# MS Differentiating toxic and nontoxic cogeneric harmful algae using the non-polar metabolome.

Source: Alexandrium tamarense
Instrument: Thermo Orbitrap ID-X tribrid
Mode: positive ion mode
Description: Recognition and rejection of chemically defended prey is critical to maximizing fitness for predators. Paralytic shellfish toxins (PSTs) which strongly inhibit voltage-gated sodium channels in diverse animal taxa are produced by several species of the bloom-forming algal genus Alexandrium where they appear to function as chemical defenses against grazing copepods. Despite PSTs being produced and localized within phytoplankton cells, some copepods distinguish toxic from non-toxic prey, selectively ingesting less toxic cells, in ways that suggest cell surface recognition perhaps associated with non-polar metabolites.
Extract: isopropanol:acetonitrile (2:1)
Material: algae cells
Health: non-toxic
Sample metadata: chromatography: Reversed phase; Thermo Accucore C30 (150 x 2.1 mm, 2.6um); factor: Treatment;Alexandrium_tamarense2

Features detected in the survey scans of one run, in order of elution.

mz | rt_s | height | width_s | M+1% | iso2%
990.849 | 472 | 3.7e6 | 4 | 71 | 27
1040.864 | 472 | 3.3e6 | 4 | 76 | 35
1004.864 | 472 | 2.1e6 | 3 | 59 | 24
1054.880 | 472 | 2.1e6 | 4 | 88 | 31
881.721 | 472 | 1.6e6 | 4 | 38 | -
880.718 | 472 | 1.6e6 | 4 | - | -
684.650 | 472 | 5.8e5 | 2 | - | -
1206.964 | 472 | 5.5e5 | 4 | 94 | -
1080.895 | 472 | 5.2e5 | 3 | 85 | -
1136.885 | 473 | 3.9e6 | 8 | - | -
849.694 | 473 | 3.2e6 | 6 | 70 | 24
947.780 | 473 | 1.2e6 | 2 | - | -
1651.387 | 473 | 8.2e5 | 5 | 61 | -
999.814 | 473 | 6.2e5 | 4 | - | -
876.765 | 473 | 2.7e6 | 4 | 73 | -
900.802 | 473 | 1.4e6 | 4 | 65 | -
1072.833 | 473 | 1.4e6 | 5 | 95 | 52
1796.479 | 473 | 9.9e5 | 3 | - | -
1624.368 | 473 | 7.5e5 | 4 | 112 | -
1848.511 | 473 | 6.9e5 | 4 | 102 | -
886.786 | 473 | 5.3e5 | 4 | 76 | -
874.786 | 474 | 2.2e6 | 2 | 46 | -
950.817 | 474 | 1.8e6 | 5 | 49 | -
1674.451 | 474 | 8.6e5 | 5 | - | -
848.752 | 474 | 8.4e5 | 6 | - | -
573.488 | 474 | 8.3e5 | 3 | - | -
1822.495 | 474 | 8.3e5 | 4 | - | -
860.771 | 474 | 8.0e5 | 5 | - | -
924.793 | 474 | 7.9e5 | 5 | - | -
1594.401 | 474 | 6.1e5 | 3 | - | -
915.684 | 474 | 4.7e5 | 7 | - | -
1137.889 | 475 | 4.0e6 | 8 | 32 | -
922.786 | 475 | 4.0e6 | 3 | - | -
926.781 | 475 | 3.7e6 | 4 | 57 | 32
1700.400 | 475 | 2.0e6 | 3 | 117 | 82
1643.413 | 475 | 1.5e6 | 3 | 98 | -
1750.415 | 475 | 1.4e6 | 4 | 111 | 88
545.457 | 475 | 1.0e6 | 3 | - | -
1776.431 | 475 | 8.2e5 | 7 | 125 | -
952.797 | 475 | 7.2e5 | 5 | 83 | -
1650.383 | 475 | 6.4e5 | 3 | - | -
524.476 | 475 | 6.2e5 | 4 | - | -
173.448 | 475 | 1.8e6 | 5 | - | -
910.786 | 475 | 1.0e6 | 5 | - | -
1693.428 | 475 | 9.5e5 | 4 | - | -
859.750 | 475 | 8.4e5 | 4 | - | -
1694.431 | 476 | 1.7e6 | 2 | - | -
1486.109 | 476 | 1.6e6 | 6 | 99 | 74
1674.384 | 476 | 1.5e6 | 4 | 78 | 77
549.488 | 476 | 8.4e5 | 4 | - | -
1724.399 | 476 | 8.2e5 | 3 | 129 | -
828.744 | 476 | 6.6e5 | 4 | - | -
1501.216 | 476 | 5.9e5 | 6 | - | -
1512.463 | 476 | 5.2e5 | 3 | - | -
780.708 | 476 | 3.4e6 | 3 | 44 | -
856.739 | 476 | 2.9e6 | 10 | - | -
924.802 | 476 | 1.9e6 | 4 | 82 | -
825.685 | 476 | 1.4e6 | 2 | - | -
909.765 | 476 | 9.1e5 | 5 | - | -
1782.499 | 476 | 8.0e5 | 2 | 52 | -
905.827 | 476 | 7.6e5 | 4 | - | -
1060.854 | 476 | 7.4e5 | 9 | - | -
1514.462 | 476 | 4.8e5 | 3 | - | -
1647.447 | 477 | 4.2e6 | 4 | 120 | 107
998.808 | 477 | 2.6e6 | 4 | 28 | -
754.692 | 477 | 2.4e6 | 4 | 53 | -
830.724 | 477 | 1.7e6 | 4 | 60 | -
523.472 | 477 | 1.3e6 | 5 | - | -
1475.200 | 477 | 1.1e6 | 4 | 99 | 41
536.438 | 477 | 6.6e5 | 5 | - | -
1038.885 | 477 | 6.0e5 | 6 | - | -
1603.187 | 477 | 5.8e5 | 3 | - | -
1675.457 | 477 | 5.6e5 | 4 | - | -
790.765 | 477 | 2.3e6 | 3 | 48 | -
1797.490 | 477 | 1.8e6 | 6 | 144 | -
1066.880 | 477 | 1.1e6 | 3 | - | -
1727.417 | 477 | 1.1e6 | 8 | - | -
1574.161 | 477 | 9.1e5 | 4 | 102 | -
338.342 | 477 | 6.8e5 | 3 | - | -
1773.486 | 478 | 3.6e6 | 9 | 92 | 53
1174.880 | 478 | 3.5e6 | 4 | 67 | 39
764.749 | 478 | 2.9e6 | 4 | 66 | 18
949.795 | 478 | 2.0e6 | 4 | - | -
851.854 | 478 | 1.9e6 | 4 | 53 | -
899.789 | 478 | 1.8e6 | 6 | - | -
1024.869 | 478 | 1.4e6 | 3 | 99 | -
1000.869 | 478 | 1.2e6 | 4 | 85 | -
877.870 | 478 | 1.1e6 | 5 | 79 | -
891.886 | 478 | 9.3e5 | 4 | 44 | -
865.870 | 478 | 9.0e5 | 4 | 60 | -
1778.442 | 478 | 8.4e5 | 12 | - | -
686.612 | 478 | 7.7e5 | 4 | - | -
1502.219 | 478 | 7.2e5 | 6 | - | -
1080.896 | 478 | 5.8e5 | 3 | - | -
935.746 | 478 | 5.2e5 | 3 | - | -
1030.880 | 478 | 2.0e6 | 4 | 84 | -
1849.522 | 478 | 1.1e6 | 4 | 115 | -
854.760 | 478 | 1.0e6 | 4 | 54 | -
1112.885 | 478 | 1.0e6 | 12 | 81 | -
766.650 | 478 | 9.3e5 | 4 | 59 | -
1015.889 | 478 | 7.6e5 | 2 | - | -
493.408 | 478 | 7.4e5 | 10 | - | -
575.503 | 478 | 5.4e5 | 4 | - | -
1162.901 | 479 | 4.0e6 | 9 | 92 | 28
1016.864 | 479 | 3.4e6 | 4 | 77 | 28
1823.506 | 479 | 2.5e6 | 4 | 130 | 86
1828.462 | 479 | 1.0e6 | 3 | 97 | 56
974.817 | 479 | 8.5e5 | 3 | 68 | -
962.817 | 479 | 7.7e5 | 4 | 48 | -
1040.864 | 480 | 1.6e6 | 4 | 75 | 35
976.833 | 480 | 1.2e6 | 4 | 70 | -
1779.449 | 480 | 9.3e5 | 7 | 103 | -
1099.852 | 480 | 8.3e5 | 3 | - | -
1098.848 | 480 | 6.4e5 | 5 | - | -
478.389 | 480 | 4.3e6 | 11 | - | -
932.770 | 480 | 2.1e6 | 4 | 65 | -
492.405 | 480 | 1.7e6 | 18 | - | -
951.741 | 480 | 1.6e6 | 4 | 60 | 29
976.745 | 480 | 9.8e5 | 3 | - | -
941.700 | 480 | 7.8e5 | 4 | 52 | -
1873.523 | 480 | 4.8e5 | 3 | 132 | -
1002.849 | 480 | 4.8e5 | 4 | - | -
806.724 | 481 | 1.3e6 | 7 | 51 | -
975.741 | 481 | 9.3e5 | 4 | - | -
944.770 | 481 | 4.2e6 | 4 | 79 | -
1138.901 | 481 | 3.4e6 | 9 | 78 | 32
1186.901 | 481 | 1.9e6 | 10 | 93 | -
1167.856 | 481 | 7.9e5 | 4 | 63 | -
1208.980 | 481 | 4.8e5 | 4 | - | -
901.726 | 482 | 9.9e5 | 4 | 87 | -
902.760 | 482 | 9.8e5 | 4 | 60 | -
1728.429 | 482 | 6.8e5 | 7 | 141 | 97
1191.927 | 482 | 5.5e5 | 7 | - | -
943.697 | 482 | 4.8e5 | 6 | - | -
849.694 | 482 | 4.1e6 | 4 | 64 | -
898.786 | 482 | 3.4e6 | 7 | 79 | 23
966.848 | 482 | 3.0e6 | 4 | - | -
1143.857 | 482 | 7.4e5 | 5 | 63 | -
901.805 | 482 | 7.3e5 | 4 | - | -
1258.995 | 482 | 4.9e5 | 8 | - | -
1697.460 | 483 | 3.0e6 | 4 | 128 | 89
1724.475 | 483 | 2.8e6 | 6 | 58 | -
1600.177 | 483 | 2.3e6 | 4 | 93 | 51
980.864 | 483 | 1.9e6 | 3 | 66 | 21
934.786 | 483 | 1.3e6 | 5 | 64 | 22
968.855 | 483 | 1.1e6 | 4 | - | -
1702.415 | 483 | 1.1e6 | 4 | 100 | 75
919.758 | 483 | 8.2e5 | 2 | - | -
1759.512 | 483 | 7.6e5 | 3 | 102 | 82
1753.435 | 483 | 7.0e5 | 4 | 80 | -
1677.403 | 483 | 5.5e5 | 6 | - | -
1050.840 | 483 | 5.2e5 | 3 | - | -
891.684 | 483 | 4.6e5 | 6 | 64 | -
1189.920 | 483 | 4.0e6 | 9 | 54 | -
1749.483 | 483 | 2.1e6 | 3 | 52 | 30
1747.476 | 483 | 1.8e6 | 4 | - | -
1500.124 | 483 | 1.6e6 | 4 | 85 | 61
1800.508 | 483 | 9.8e5 | 9 | 67 | 25
1193.872 | 483 | 9.1e5 | 4 | - | -
1166.924 | 483 | 8.2e5 | 8 | - | -
1220.958 | 483 | 7.7e5 | 4 | 52 | -
1587.482 | 483 | 5.5e5 | 3 | 108 | 87
911.781 | 483 | 5.4e5 | 4 | - | -
972.802 | 484 | 4.1e6 | 4 | 74 | -
976.869 | 484 | 3.1e6 | 4 | 66 | 33
852.765 | 484 | 2.7e6 | 4 | 54 | 20
858.755 | 484 | 2.2e6 | 7 | 69 | 30
899.710 | 484 | 1.5e6 | 4 | - | -
1671.444 | 484 | 1.5e6 | 5 | 122 | 94
1809.527 | 484 | 1.2e6 | 3 | 144 | 56
934.822 | 484 | 9.7e5 | 4 | 35 | -
1783.512 | 484 | 9.5e5 | 3 | 133 | 94
1860.546 | 484 | 9.4e5 | 3 | 50 | -
1271.977 | 484 | 6.6e5 | 4 | - | -
983.817 | 484 | 5.0e5 | 4 | - | -
1040.901 | 484 | 3.3e6 | 4 | 84 | 38
978.849 | 484 | 3.1e6 | 4 | 64 | -
1721.466 | 484 | 2.8e6 | 4 | 132 | -
1164.916 | 484 | 2.3e6 | 12 | - | -
823.758 | 484 | 1.6e6 | 2 | - | -
1720.466 | 484 | 1.5e6 | 4 | - | -
984.838 | 484 | 1.3e6 | 4 | 83 | 27
479.392 | 484 | 1.2e6 | 13 | - | -
1647.443 | 484 | 1.2e6 | 4 | 148 | 82
911.747 | 484 | 8.1e5 | 4 | 77 | -
1284.989 | 484 | 7.6e5 | 2 | 61 | -
922.844 | 484 | 7.6e5 | 3 | 67 | -
1205.851 | 484 | 6.8e5 | 3 | 77 | -
1012.869 | 484 | 5.5e5 | 3 | - | -
1859.542 | 484 | 4.9e5 | 3 | - | -
1273.010 | 484 | 4.9e5 | 5 | - | -
832.739 | 485 | 4.3e6 | 4 | 61 | 20
1621.429 | 485 | 2.2e6 | 3 | 93 | 40
961.762 | 485 | 1.9e6 | 4 | 75 | -
990.885 | 485 | 1.8e6 | 4 | 74 | 27
707.634 | 485 | 1.6e6 | 4 | - | -
1733.497 | 485 | 1.4e6 | 4 | 107 | 61
808.754 | 485 | 1.4e6 | 4 | 49 | 20
708.637 | 485 | 1.2e6 | 4 | - | -
850.786 | 485 | 1.1e6 | 5 | 68 | -
826.750 | 485 | 1.0e6 | 3 | 56 | -
1726.462 | 485 | 7.6e5 | 3 | 69 | -
1683.481 | 485 | 7.0e5 | 3 | 139 | 55
1194.875 | 485 | 5.8e5 | 8 | - | -
1738.451 | 485 | 5.7e5 | 3 | - | -
1595.413 | 485 | 5.4e5 | 3 | 119 | -
1270.974 | 485 | 5.2e5 | 5 | - | -
797.733 | 486 | 3.8e6 | 4 | 18 | -
822.755 | 486 | 3.5e6 | 3 | 68 | 22
549.488 | 486 | 9.8e5 | 4 | 43 | -
900.713 | 486 | 8.3e5 | 4 | - | -
1626.384 | 486 | 7.2e5 | 3 | 76 | 48
724.661 | 486 | 6.0e5 | 5 | - | -
1158.985 | 486 | 5.2e5 | 3 | - | -
725.664 | 486 | 4.7e5 | 2 | - | -
1545.398 | 486 | 4.3e6 | 3 | 117 | 69
1571.413 | 486 | 3.6e6 | 3 | 109 | 54
771.718 | 486 | 1.9e6 | 3 | - | -
1550.353 | 486 | 1.1e6 | 3 | 132 | 70
495.441 | 486 | 1.0e6 | 4 | - | -
1576.369 | 486 | 9.7e5 | 3 | 133 | 79
523.472 | 486 | 8.1e5 | 5 | 52 | -
1087.873 | 486 | 7.8e5 | 8 | - | -
1707.481 | 486 | 5.9e5 | 4 | 146 | -
836.770 | 486 | 5.0e5 | 4 | - | -
1652.399 | 486 | 4.9e5 | 4 | 102 | 66
773.663 | 487 | 3.7e6 | 4 | 39 | 12
1165.920 | 487 | 2.2e6 | 8 | - | -
1519.382 | 487 | 1.9e6 | 3 | 110 | 60
1086.870 | 487 | 7.1e5 | 15 | - | -
925.793 | 487 | 6.2e5 | 4 | - | -
1524.337 | 487 | 5.3e5 | 3 | 125 | -
1066.880 | 487 | 4.6e5 | 3 | 82 | -
458.420 | 487 | 6.7e5 | 17 | - | -
854.760 | 488 | 2.9e6 | 6 | 55 | -
1482.273 | 488 | 1.5e6 | 2 | 77 | -
1456.257 | 488 | 1.4e6 | 3 | 100 | 58
1597.427 | 488 | 9.7e5 | 5 | 107 | 67
928.775 | 488 | 7.1e5 | 4 | 78 | -
1624.445 | 488 | 6.9e5 | 7 | 60 | -
1062.870 | 488 | 6.7e5 | 13 | 69 | -
878.781 | 488 | 5.4e5 | 4 | 65 | -
1451.302 | 488 | 4.0e6 | 3 | 106 | 61
944.770 | 489 | 1.0e6 | 4 | 95 | -
1650.462 | 489 | 8.6e5 | 4 | 45 | -
880.776 | 489 | 7.3e5 | 6 | - | -
1529.348 | 489 | 4.0e6 | 4 | 118 | 63
1068.896 | 489 | 1.2e6 | 3 | 66 | 59
1082.911 | 489 | 9.7e5 | 4 | 74 | -
1681.410 | 489 | 7.5e5 | 4 | 94 | 62
721.557 | 489 | 7.1e5 | 6 | - | -
1216.940 | 489 | 6.7e5 | 5 | - | -
727.638 | 490 | 4.0e6 | 4 | 54 | 11
1579.364 | 490 | 3.1e6 | 4 | 118 | 67
726.643 | 490 | 1.9e6 | 4 | 28 | -
741.654 | 490 | 1.9e6 | 4 | 47 | -
742.674 | 490 | 1.9e6 | 4 | 51 | -
1553.348 | 490 | 1.8e6 | 4 | 89 | -
1025.836 | 490 | 1.0e6 | 6 | - | -
1132.927 | 490 | 8.9e5 | 5 | 93 | 36
1534.304 | 490 | 8.7e5 | 5 | 136 | 65
714.643 | 490 | 7.3e5 | 4 | - | -
1003.773 | 490 | 6.4e5 | 6 | 66 | -
413.308 | 490 | 5.3e5 | 4 | - | -
1878.557 | 490 | 5.0e5 | 4 | - | -
825.694 | 491 | 2.1e6 | 7 | 56 | -
1508.288 | 491 | 1.7e6 | 5 | 140 | 85
1090.904 | 491 | 1.6e6 | 6 | 61 | 33
1118.911 | 491 | 1.6e6 | 4 | 75 | 48
1053.788 | 491 | 1.5e6 | 4 | 63 | 27
876.802 | 491 | 7.5e5 | 3 | 45 | -
1725.491 | 491 | 7.5e5 | 3 | - | -
1558.305 | 491 | 4.9e5 | 4 | 101 | -
1584.319 | 491 | 9.2e5 | 6 | 109 | 61
932.807 | 491 | 9.1e5 | 3 | - | -
1731.426 | 491 | 8.7e5 | 4 | 114 | -
849.774 | 491 | 5.8e5 | 4 | - | -
1077.858 | 491 | 5.2e5 | 2 | - | -
1240.948 | 491 | 5.1e5 | 8 | 114 | -
982.822 | 492 | 2.8e6 | 4 | 56 | -
894.812 | 492 | 9.9e5 | 4 | 55 | -
934.786 | 492 | 8.6e5 | 6 | - | -
1202.911 | 492 | 1.9e6 | 4 | 92 | 43
1115.904 | 492 | 1.5e6 | 18 | - | -
1799.483 | 492 | 1.1e6 | 6 | 59 | 38
884.770 | 492 | 9.3e5 | 7 | 89 | 27
958.822 | 493 | 3.3e6 | 3 | 59 | 26
1214.932 | 493 | 1.9e6 | 10 | 97 | -
920.828 | 493 | 8.0e5 | 6 | - | -
802.729 | 493 | 5.7e5 | 4 | 75 | -
1555.361 | 493 | 1.5e6 | 6 | 101 | 64
1064.885 | 493 | 7.7e5 | 6 | 83 | -
1560.318 | 493 | 6.2e5 | 4 | 116 | 81
816.745 | 493 | 4.7e5 | 2 | - | -
954.791 | 494 | 3.6e6 | 4 | 72 | 32
1190.932 | 494 | 2.9e6 | 8 | 93 | 44
1166.932 | 494 | 2.3e6 | 12 | - | -
1794.485 | 494 | 1.4e6 | 5 | 116 | -
904.776 | 494 | 1.3e6 | 4 | 45 | -
899.790 | 494 | 3.2e6 | 3 | - | -
1088.885 | 494 | 2.5e6 | 9 | 69 | 23
1605.380 | 494 | 1.1e6 | 4 | 82 | 66
1219.958 | 494 | 7.6e5 | 2 | - | -
914.818 | 494 | 6.9e5 | 7 | 80 | -
1733.466 | 494 | 6.9e5 | 3 | - | -
921.832 | 494 | 6.8e5 | 4 | - | -
900.802 | 495 | 3.2e6 | 6 | 91 | 25
928.833 | 495 | 1.4e6 | 6 | 75 | -
1126.880 | 495 | 5.5e5 | 5 | - | -
1675.476 | 495 | 3.9e6 | 4 | 118 | 66
1853.553 | 495 | 1.7e6 | 4 | 127 | 86
173.448 | 495 | 1.3e6 | 8 | - | -
1756.463 | 495 | 1.2e6 | 7 | 169 | 92
952.823 | 495 | 1.2e6 | 6 | - | -
1650.463 | 495 | 9.5e5 | 4 | 52 | -
913.798 | 495 | 7.6e5 | 4 | - | -
1706.446 | 495 | 5.8e5 | 6 | 167 | 70
1034.902 | 495 | 5.6e5 | 9 | - | -
1018.880 | 496 | 3.0e6 | 10 | 68 | 26
978.848 | 496 | 2.2e6 | 5 | 86 | -
577.519 | 496 | 1.4e6 | 5 | 55 | -
926.853 | 496 | 1.4e6 | 6 | - | -
1782.476 | 496 | 1.4e6 | 5 | 86 | 64
940.869 | 496 | 1.1e6 | 4 | - | -
964.833 | 496 | 9.1e5 | 6 | - | -
573.488 | 496 | 8.6e5 | 4 | - | -
887.782 | 496 | 6.6e5 | 5 | - | -
951.820 | 497 | 3.6e6 | 6 | 43 | -
902.817 | 497 | 1.4e6 | 5 | 78 | -
1761.527 | 497 | 1.2e6 | 3 | 112 | 64
173.449 | 497 | 1.0e6 | 6 | - | -
963.812 | 497 | 1.0e6 | 4 | 67 | -
1699.476 | 497 | 9.8e5 | 4 | 122 | -
551.503 | 497 | 9.1e5 | 5 | - | -
1735.514 | 497 | 8.0e5 | 4 | 119 | -
1685.496 | 497 | 7.7e5 | 5 | 127 | -
943.715 | 497 | 6.4e5 | 8 | - | -
623.503 | 497 | 5.5e5 | 5 | - | -
1775.507 | 497 | 4.2e6 | 4 | 131 | -
851.710 | 497 | 4.0e6 | 8 | 55 | 23
888.802 | 497 | 9.8e5 | 4 | - | -
1832.493 | 497 | 9.5e5 | 6 | 132 | 103
1730.447 | 497 | 9.4e5 | 7 | 104 | 68
938.817 | 497 | 7.2e5 | 2 | 59 | -
1750.493 | 497 | 6.6e5 | 3 | - | -
1712.515 | 497 | 6.4e5 | 4 | - | -
1679.489 | 497 | 6.0e5 | 3 | - | -
1850.608 | 497 | 5.0e5 | 6 | - | -
927.856 | 498 | 1.4e6 | 4 | - | -
1806.478 | 498 | 9.9e5 | 6 | 138 | 87
910.787 | 498 | 9.5e5 | 6 | 60 | -
878.817 | 498 | 8.7e5 | 6 | - | -
965.837 | 498 | 7.3e5 | 4 | - | -
1681.434 | 498 | 6.8e5 | 6 | - | -
941.873 | 498 | 5.7e5 | 6 | - | -
1010.844 | 498 | 5.3e5 | 4 | - | -
808.739 | 498 | 1.9e6 | 5 | 55 | -
782.724 | 498 | 1.8e6 | 4 | 32 | -
1780.461 | 498 | 6.4e5 | 3 | 146 | -
1288.029 | 498 | 5.4e5 | 4 | - | -
1167.936 | 499 | 1.8e6 | 13 | - | -
792.781 | 499 | 1.0e6 | 4 | - | -
940.833 | 499 | 8.9e5 | 4 | 85 | -
953.835 | 499 | 8.8e5 | 6 | 43 | -
1759.473 | 499 | 5.3e5 | 3 | - | -
1787.543 | 499 | 4.6e5 | 3 | 112 | -
1152.896 | 499 | 4.1e6 | 8 | 98 | 41
1050.849 | 499 | 1.7e6 | 5 | 88 | -
1008.838 | 499 | 1.6e6 | 4 | 85 | -
1116.914 | 499 | 1.0e6 | 4 | - | -
893.902 | 499 | 5.1e5 | 4 | 66 | -
1216.948 | 500 | 4.1e6 | 9 | 82 | -
978.885 | 500 | 1.2e6 | 4 | 86 | 32
1240.948 | 500 | 7.6e5 | 4 | 67 | -
1221.903 | 500 | 7.5e5 | 5 | 90 | -
992.901 | 500 | 6.8e5 | 4 | 98 | -
1171.887 | 500 | 5.0e5 | 6 | 75 | -
977.827 | 501 | 7.7e5 | 3 | - | -
1868.504 | 501 | 6.0e5 | 4 | - | -
914.766 | 501 | 5.5e5 | 3 | - | -
1192.948 | 502 | 3.9e6 | 7 | 81 | -
1032.896 | 502 | 2.0e6 | 5 | 67 | -
1114.901 | 502 | 1.8e6 | 24 | - | -
1869.504 | 502 | 1.3e6 | 3 | 130 | 100
979.773 | 502 | 1.2e6 | 4 | 80 | 24
493.408 | 502 | 8.1e5 | 7 | - | -
1068.895 | 502 | 7.4e5 | 4 | 84 | -
828.744 | 502 | 6.4e5 | 4 | 77 | -
913.762 | 502 | 5.6e5 | 8 | - | -
1263.026 | 502 | 5.0e5 | 4 | 96 | -
1195.958 | 502 | 4.9e5 | 7 | - | -
953.757 | 502 | 2.8e6 | 4 | 67 | 23
1242.964 | 502 | 2.5e6 | 8 | 88 | 41
1142.932 | 502 | 1.9e6 | 8 | - | -
1091.904 | 502 | 1.8e6 | 16 | 37 | -
834.755 | 502 | 1.4e6 | 8 | 62 | -
1044.896 | 502 | 1.2e6 | 5 | 63 | -
1003.773 | 502 | 1.1e6 | 4 | 73 | -
1058.911 | 502 | 8.2e5 | 4 | 65 | 31
1082.911 | 502 | 6.9e5 | 3 | 65 | -
